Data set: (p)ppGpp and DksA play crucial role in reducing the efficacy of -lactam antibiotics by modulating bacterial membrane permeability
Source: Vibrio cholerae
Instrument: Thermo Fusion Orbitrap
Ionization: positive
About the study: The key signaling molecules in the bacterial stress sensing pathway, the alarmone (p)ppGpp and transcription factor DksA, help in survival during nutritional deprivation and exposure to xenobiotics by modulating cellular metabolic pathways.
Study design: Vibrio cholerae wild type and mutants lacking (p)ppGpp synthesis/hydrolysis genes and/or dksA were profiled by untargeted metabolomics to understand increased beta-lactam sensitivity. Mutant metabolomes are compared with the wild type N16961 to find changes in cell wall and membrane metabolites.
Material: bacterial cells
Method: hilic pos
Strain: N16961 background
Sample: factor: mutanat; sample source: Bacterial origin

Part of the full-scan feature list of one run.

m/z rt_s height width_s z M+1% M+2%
717.4674 139 8.9e3 16 - - -
760.4615 139 7.8e3 27 2 95 -
227.1390 139 7.7e3 20 - - -
282.2792 139 6.4e3 32 - - -
748.9135 139 5.3e3 11 - - -
324.7115 139 5.1e3 44 - - -
260.7609 141 3.9e4 48 - - -
114.8939 141 3.3e4 50 - - -
320.7167 141 2.5e4 48 - - -
384.7722 141 2.4e4 21 2 37 -
582.4227 141 2.3e4 48 1 39 -
258.1085 141 1.9e4 18 - - -
193.1084 141 1.9e4 18 - - -
446.2386 141 1.6e4 182 - - -
143.0816 141 1.1e4 18 - - -
206.0668 141 1.1e4 43 - - -
150.0775 141 9.5e3 14 - - -
562.4831 141 7.1e3 41 - - -
908.3841 141 6.4e3 41 - - -
376.6783 141 4.6e3 23 - - -
140.0020 143 4.4e4 48 - - -
334.6935 143 2.9e4 48 - - -
244.2636 143 1.9e4 9 - - -
226.0710 143 1.7e4 20 - - -
392.6521 143 1.3e4 44 - - -
230.2479 143 1.1e4 7 - - -
721.5070 143 1.0e4 27 - - -
258.1701 143 9.9e3 39 - - -
398.6440 143 8.1e3 43 - - -
414.2964 143 7.6e3 14 - - -
868.5226 143 7.5e3 44 - - -
342.2640 143 7.2e3 41 - - -
245.1132 143 6.8e3 11 - - -
556.2754 143 6.5e3 76 - - -
252.1806 143 5.8e3 43 - - -
924.3582 143 5.8e3 21 - - -
181.0285 144 4.4e4 50 - - -
218.1751 144 3.6e4 23 1 14 -
679.5118 144 3.5e4 20 1 38 -
348.0915 144 2.2e4 30 - - -
289.1412 144 1.4e4 27 - - -
499.3492 144 1.3e4 25 - - -
194.1468 144 9.6e3 309 - - -
120.9663 144 7.9e3 44 - - -
340.2232 144 7.5e3 27 - - -
137.0589 144 7.1e3 12 - - -
297.0848 144 7.0e3 7 - - -
685.2037 144 6.7e3 66 - - -
380.6727 144 6.7e3 41 - - -
701.4098 144 6.5e3 25 - - -
261.0372 144 6.5e3 23 - - -
264.2534 144 6.4e3 11 - - -
79.9899 144 6.2e3 44 - - -
320.2433 144 6.0e3 11 - - -
384.1627 144 6.0e3 27 - - -
306.2429 144 5.5e3 41 - - -
236.9154 144 5.0e3 21 - - -
409.2717 144 4.6e3 11 - - -
290.2690 146 4.8e4 14 - - -
326.3782 146 3.7e4 9 1 24 -
152.0567 146 3.6e4 30 - - -
165.0509 146 2.2e4 48 - - -
308.8662 146 1.7e4 7 - - -
290.8949 146 1.3e4 7 - - -
558.0386 146 1.1e4 7 - - -
476.2645 146 9.5e3 21 - - -
382.7987 146 9.4e3 7 - - -
905.4259 146 6.1e3 35 - - -
293.1748 146 5.7e3 25 - - -
287.2218 146 5.6e3 48 - - -
300.2018 146 4.1e3 34 - - -
306.8688 148 2.9e4 11 - - -
409.2213 148 2.0e4 20 - - -
335.1195 148 1.8e4 48 - - -
222.9770 148 1.6e4 11 - - -
414.2640 148 1.5e4 7 - - -
296.9095 148 1.3e4 9 - - -
380.8014 148 9.9e3 9 - - -
320.2877 148 8.8e3 96 - - -
393.2474 148 8.7e3 14 - - -
522.3054 148 5.7e3 23 - - -
507.2945 150 2.0e4 23 1 28 -
429.3186 150 1.5e4 23 - - -
248.2221 150 1.4e4 9 - - -
258.2793 150 1.0e4 7 - - -
525.2808 150 7.4e3 18 - - -
144.0656 150 7.4e3 9 - - -
188.0917 150 6.6e3 14 - - -
570.4227 150 6.3e3 16 - - -
611.1850 150 5.4e3 44 - - -
469.3386 151 5.5e4 30 - - -
212.9576 151 5.4e4 19 - - -
360.3626 151 5.0e4 9 1 28 -
371.2653 151 4.3e4 27 1 18 -
195.0989 151 3.3e4 19 - - -
175.9988 151 2.3e4 18 - - -
196.9836 151 2.1e4 18 - - -
395.3998 151 2.0e4 9 - - -
295.0663 151 2.0e4 16 - - -
790.4526 151 1.4e4 12 1 62 -
215.1390 151 1.3e4 14 - - -
524.2777 151 1.2e4 7 - - -
331.1250 151 9.6e3 11 - - -
527.3916 151 8.5e3 20 - - -
499.3381 151 7.5e3 18 - - -
119.0353 151 6.7e3 16 - - -
142.0350 151 5.2e3 28 - - -
138.0429 153 4.5e4 19 - - -
262.7580 153 4.3e4 48 - - -
182.1036 153 3.9e4 19 - - -
199.1077 153 3.0e4 27 - - -
166.9508 153 2.8e4 9 - - -
437.9981 153 2.6e4 30 1 18 -
322.7141 153 1.7e4 48 - - -
475.9539 153 1.3e4 28 - - -
81.0530 153 9.2e3 206 - - -
382.8228 153 8.4e3 16 - - -
173.0921 153 8.3e3 23 - - -
380.8254 153 8.3e3 18 - - -
490.5482 153 6.8e3 25 - - -
117.1023 153 6.7e3 62 - - -
408.9024 153 6.4e3 7 - - -
200.0231 153 6.0e3 28 - - -
571.8866 153 6.0e3 25 - - -
98.9190 153 5.7e3 46 - - -
497.5981 153 5.6e3 37 - - -
532.6851 153 4.8e3 12 - - -
569.8891 153 4.8e3 18 - - -
359.9835 153 4.7e3 12 - - -
632.4210 153 4.6e3 19 - - -
338.6880 155 3.0e4 48 - - -
264.7554 155 1.9e4 48 - - -
346.3468 155 1.7e4 9 - - -
468.5819 155 1.7e4 46 - - -
404.1427 155 1.6e4 16 - - -
158.0125 155 1.2e4 50 - - -
500.1041 155 1.0e4 14 - - -
422.0243 155 1.0e4 25 - - -
466.5847 155 9.4e3 43 - - -
454.6052 155 8.8e3 44 - - -
114.0663 155 8.7e3 19 - - -
477.9516 155 7.3e3 25 - - -
368.4254 155 7.2e3 7 - - -
184.0638 155 6.2e3 14 - - -
309.2465 155 5.5e3 35 - - -
336.1229 155 5.5e3 25 - - -
474.5740 155 5.3e3 14 - - -
246.7840 157 1.9e4 48 - - -
318.7195 157 1.7e4 48 - - -
332.2181 157 1.6e4 18 - - -
214.9557 157 9.0e3 16 - - -
378.6754 157 7.8e3 44 - - -
287.1966 157 7.6e3 27 - - -
661.7932 157 7.2e3 23 - - -
345.2498 157 5.9e3 18 - - -
830.5514 157 5.2e3 14 - - -
199.1693 157 5.0e3 32 - - -
548.6591 157 4.8e3 9 - - -
184.1445 157 4.8e3 34 - - -
289.2374 157 4.7e3 12 - - -
470.5792 158 1.8e4 48 - - -
439.9954 158 1.2e4 27 - - -
542.5144 158 9.1e3 43 - - -
398.7969 158 9.0e3 18 - - -
585.8634 158 6.7e3 25 - - -
889.4519 158 5.1e3 25 - - -
589.8581 158 4.7e3 23 - - -
364.3423 158 4.6e3 14 - - -
115.0948 160 3.2e4 144 - - -
331.2341 160 2.5e4 23 1 25 -
311.1369 160 2.3e4 23 - - -
484.5559 160 1.7e4 46 - - -
187.1077 160 1.4e4 18 - - -
290.2326 160 1.2e4 14 - - -
333.9470 160 1.0e4 7 - - -
327.1068 160 9.6e3 27 - - -
330.7275 160 9.6e3 7 - - -
620.3786 160 8.9e3 35 - - -
310.2226 160 6.5e3 21 - - -
116.0166 160 6.0e3 23 - - -
295.1629 160 5.9e3 12 - - -
273.1809 162 4.5e4 23 1 13 -
217.1547 162 1.7e4 9 - - -
291.0490 162 1.5e4 23 - - -
340.6856 162 1.1e4 50 - - -
192.1594 162 6.2e3 9 - - -
456.6026 162 5.5e3 23 - - -
318.3156 164 4.1e4 9 - - -
396.8012 164 1.4e4 25 2 52 -
293.2434 164 1.1e4 11 - - -
488.5505 164 1.1e4 44 - - -
288.1918 164 1.1e4 23 - - -
402.0215 164 8.3e3 25 - - -
587.8606 164 8.1e3 27 - - -
250.1914 164 6.9e3 9 - - -
137.0653 164 5.3e3 14 - - -
293.1749 164 5.2e3 18 - - -
220.9016 164 4.7e3 23 - - -
530.5351 164 4.5e3 21 - - -
792.5957 166 2.3e4 34 1 58 -
304.3643 166 1.7e4 7 - - -
484.3494 166 1.6e4 44 1 18 -
486.5531 166 1.6e4 46 - - -
134.0271 166 5.4e3 9 - - -
304.2328 167 1.7e4 11 - - -
304.3493 167 1.5e4 9 - - -
338.2612 167 1.5e4 9 - - -
452.6079 167 8.6e3 46 - - -
528.5378 167 6.6e3 27 - - -
165.0870 167 4.2e3 11 - - -
244.2635 169 2.3e4 9 - - -
305.7155 169 1.4e4 7 - - -
302.8941 169 1.4e4 7 - - -
298.3467 169 1.2e4 9 - - -
232.1543 169 9.6e3 16 - - -
409.2715 169 4.4e3 16 - - -
352.0196 171 5.6e4 9 1 14 15
186.0761 171 2.5e4 9 - - -
293.1912 171 2.2e4 9 - - -
336.0457 171 2.2e4 7 - - -
425.9522 171 2.1e4 9 - - -
312.3261 171 1.3e4 11 - - -
499.8848 171 1.2e4 7 - - -
138.0550 171 1.1e4 9 - - -
409.9784 171 1.1e4 7 - - -
314.3420 171 9.8e3 9 - - -
501.8823 171 8.2e3 9 - - -
423.6657 171 5.9e3 30 - - -
511.5750 171 5.1e3 30 - - -
221.1698 173 4.7e4 9 2 18 -
162.0584 173 2.1e4 7 - - -
394.6493 173 2.0e4 48 - - -
412.6206 173 2.0e4 46 - - -
396.6466 173 1.6e4 48 - - -
524.2773 173 1.3e4 7 - - -
414.6180 173 1.0e4 46 - - -
427.9499 173 9.7e3 9 - - -
204.0282 173 9.6e3 21 - - -
832.4419 173 8.8e3 9 - - -
929.3132 173 7.3e3 12 - - -
618.4445 173 6.2e3 39 - - -
227.1390 173 6.2e3 9 - - -
322.2588 173 6.0e3 14 - - -
513.5723 173 5.7e3 41 - - -
616.4471 173 5.1e3 23 - - -
349.7332 173 5.0e3 16 - - -
924.3578 173 4.8e3 11 - - -
270.1097 173 4.7e3 18 - - -
172.8514 173 4.4e3 12 - - -
394.3468 173 4.3e3 11 - - -
764.3486 173 4.2e3 39 - - -
166.0724 174 4.5e4 19 - - -
410.6233 174 2.3e4 46 - - -
290.2843 174 2.1e4 9 - - -
412.3211 174 1.8e4 11 - - -
328.2231 174 1.7e4 20 - - -
189.0734 174 1.5e4 16 - - -
602.3114 174 1.4e4 7 - - -
143.1179 174 1.3e4 23 - - -
205.0473 174 1.2e4 16 - - -
472.5765 174 1.1e4 44 - - -
160.0969 174 1.1e4 7 - - -
560.4857 174 1.1e4 43 - - -
544.5118 174 1.1e4 43 - - -
437.6424 174 1.1e4 44 - - -
318.1912 174 9.6e3 25 - - -
525.2807 174 8.1e3 7 - - -
421.6684 174 7.7e3 27 - - -
178.1074 174 7.6e3 9 - - -
170.0964 174 7.2e3 252 - - -
345.7385 174 6.9e3 44 - - -
620.4415 174 6.8e3 12 - - -
558.4884 174 6.8e3 43 - - -
271.8060 174 6.5e3 25 - - -
862.5311 174 6.4e3 23 - - -
365.7073 174 6.4e3 44 - - -
334.1761 174 6.1e3 16 - - -
435.6451 174 5.9e3 21 - - -
906.3872 174 5.7e3 16 - - -
571.5306 174 4.8e3 18 - - -
826.6632 174 4.6e3 9 - - -
359.9835 174 4.2e3 12 - - -
318.2024 176 1.7e4 5 - - -
663.4537 176 1.5e4 179 - - -
126.0663 176 1.4e4 20 - - -
818.3594 176 9.8e3 195 - - -
282.2217 176 9.3e3 204 - - -
347.7358 176 8.9e3 43 - - -
485.3588 176 7.0e3 7 - - -
820.6721 176 6.8e3 25 - - -
392.2181 176 6.5e3 7 - - -
495.6009 176 6.4e3 37 - - -
357.2401 176 6.2e3 80 - - -
116.0707 176 5.3e3 16 - - -
205.0859 176 5.2e3 25 - - -
329.1726 176 5.1e3 16 - - -
346.3105 178 4.9e4 11 - - -
386.2650 178 3.7e4 16 1 23 -
424.2209 178 1.4e4 16 - - -
444.3183 178 1.3e4 11 - - -
397.2080 178 1.2e4 7 - - -
171.0279 178 1.1e4 19 - - -
389.2396 178 9.4e3 7 - - -
434.3966 178 9.1e3 7 - - -
231.1703 180 4.2e4 7 - - -
316.3091 180 4.1e4 9 2 26 -
358.2073 180 3.1e4 9 - - -
470.2304 180 2.7e4 7 - - -
402.2336 180 2.4e4 9 - - -
276.2684 180 2.2e4 9 - - -
304.1867 180 2.1e4 7 - - -
399.2600 180 1.2e4 11 - - -
345.2385 180 1.2e4 12 - - -
316.1868 180 1.1e4 9 - - -
385.2445 180 1.0e4 9 - - -
631.6109 180 6.6e3 7 - - -
246.0973 180 6.4e3 11 - - -
237.1095 180 5.4e3 7 - - -
286.3105 182 4.9e4 9 - - -
306.1912 182 4.6e4 7 - - -
499.3491 182 4.3e4 7 - - -
314.1810 182 3.9e4 7 - - -
446.2606 182 3.4e4 7 - - -
345.2133 182 3.3e4 5 - - -
335.1105 182 3.2e4 7 - - -
150.1125 182 2.7e4 7 - - -
429.2709 182 2.7e4 7 - - -
290.1711 182 2.7e4 7 - - -
320.1816 182 2.4e4 7 - - -
274.1761 182 1.9e4 9 - - -
146.0812 182 9.6e3 14 - - -
229.1547 183 5.7e4 12 1 13 -
203.1390 183 4.4e4 9 - - -
189.1234 183 3.4e4 7 - - -
254.9668 183 3.2e4 12 - - -
314.2075 183 2.7e4 7 - - -
302.2842 183 2.7e4 9 - - -
276.1555 183 2.7e4 7 - - -
385.3426 183 2.7e4 14 1 19 -
300.1919 183 2.1e4 7 - - -
285.1809 183 1.2e4 9 - - -
100.0758 183 5.1e3 21 - - -
124.0870 183 4.5e3 12 - - -
357.3264 185 5.7e4 7 - - -
417.3073 185 4.0e4 5 - - -
283.1055 185 3.7e4 7 - - -
127.0728 185 3.6e4 18 - - -
285.0830 185 2.6e4 7 - - -
384.7722 185 2.6e4 7 2 38 -
394.1974 185 1.1e4 9 - - -
260.1857 185 9.3e3 25 - - -
112.0651 185 8.7e3 11 - - -
328.8995 185 8.2e3 12 - - -
597.4336 185 7.0e3 25 - - -
228.2686 187 5.3e4 7 - - -
394.2314 187 4.2e4 7 - - -
298.3105 187 3.4e4 7 - - -
95.0241 187 1.8e4 19 - - -
485.2576 187 1.3e4 179 - - -
71.0857 187 7.0e3 121 - - -
738.5278 187 5.8e3 21 - - -
330.8968 187 4.8e3 11 - - -
134.0326 189 5.5e4 18 - - -
224.0909 189 5.4e4 18 1 9 -
377.1457 189 4.4e4 25 1 16 -
244.2635 189 4.1e4 7 - - -
260.1605 189 3.9e4 11 - - -
139.9147 189 2.4e4 103 - - -
227.0429 189 1.9e4 7 - - -
189.0870 189 1.8e4 7 - - -
291.2279 189 1.6e4 7 - - -
635.3401 189 1.2e4 12 - - -
415.1014 189 8.7e3 25 - - -
298.1166 189 8.6e3 7 - - -
413.2171 189 8.4e3 156 - - -
112.0360 189 7.7e3 11 - - -
238.1159 189 7.7e3 12 - - -
373.8015 189 7.2e3 11 - - -
355.8302 189 6.7e3 11 - - -
778.4313 190 5.5e4 7 - - -
261.0497 190 5.5e4 12 - - -
214.2530 190 5.5e4 7 - - -
113.0477 190 3.9e4 18 - - -
300.3262 190 3.3e4 7 - - -
200.2373 190 2.3e4 5 - - -
844.4629 190 2.1e4 7 - - -
245.0758 190 2.0e4 12 - - -
416.2868 190 1.8e4 9 - - -
228.2322 190 1.5e4 28 - - -
332.2582 190 1.4e4 11 - - -
171.9884 190 1.1e4 16 - - -
284.2948 190 7.4e3 113 - - -
207.9651 190 5.5e3 9 - - -
309.2466 190 4.5e3 9 - - -
358.2337 192 3.3e4 11 - - -
641.3796 192 2.8e4 7 - - -
192.1747 192 2.3e4 5 - - -
187.9623 192 2.1e4 19 - - -
396.1897 192 2.0e4 16 - - -
287.7798 192 1.8e4 101 - - -
